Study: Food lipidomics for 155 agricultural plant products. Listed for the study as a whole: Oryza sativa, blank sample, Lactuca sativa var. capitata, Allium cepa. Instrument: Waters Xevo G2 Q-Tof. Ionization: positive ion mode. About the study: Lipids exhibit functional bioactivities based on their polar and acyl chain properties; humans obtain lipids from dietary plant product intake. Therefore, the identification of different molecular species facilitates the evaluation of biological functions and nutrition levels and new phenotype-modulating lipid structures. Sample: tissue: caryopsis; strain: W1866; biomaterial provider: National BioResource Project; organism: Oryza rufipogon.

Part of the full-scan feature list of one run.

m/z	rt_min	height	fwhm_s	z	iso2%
986.8804	9.34	1.0e3	16	-	-
420.3229	9.34	7.2e2	16	-	-
900.8091	9.38	1.3e3	21	-	-
193.1455	9.41	8.7e2	21	-	-
207.1576	9.41	8.6e2	16	-	-
251.1855	9.44	1.6e3	62	-	-
984.8760	9.44	7.4e2	15	-	-
998.8815	9.47	1.5e3	8	-	-
999.8724	9.47	1.4e3	10	-	-
1058.9574	9.47	6.3e2	9	-	-
1059.9275	9.47	6.0e2	7	-	-
384.3738	9.51	1.4e3	12	-	-
1044.9416	9.51	1.2e3	10	1	-
449.3468	9.51	7.1e2	15	-	-
898.7980	9.53	9.9e2	14	-	-
848.7556	9.55	1.5e3	8	1	-
824.7686	9.55	1.0e3	7	-	-
409.3867	9.55	9.3e2	10	-	-
420.3135	9.55	8.8e2	10	-	-
229.1448	9.55	6.3e2	18	-	-
151.1002	9.57	7.7e2	26	-	-
157.0865	9.57	6.4e2	16	-	-
1002.9067	9.59	1.7e3	10	-	-
171.1512	9.59	8.0e2	8	-	-
423.3951	9.61	1.8e3	13	-	-
1009.9174	9.61	1.4e3	7	-	-
903.8127	9.61	1.2e3	17	-	-
867.8103	9.61	1.0e3	8	-	-
227.1317	9.61	8.9e2	19	-	-
147.9286	9.64	1.7e3	12	-	-
952.8698	9.64	1.2e3	11	-	-
960.8774	9.68	1.6e3	13	-	-
424.3954	9.68	1.0e3	11	-	-
906.0306	9.72	1.8e3	10	-	-
905.1514	9.72	1.7e3	10	-	-
906.1756	9.72	1.2e3	8	-	-
903.8439	9.72	8.4e2	19	-	-
605.5485	9.72	7.8e2	10	-	-
251.1826	9.75	1.5e3	16	-	-
905.2041	9.75	1.5e3	10	-	-
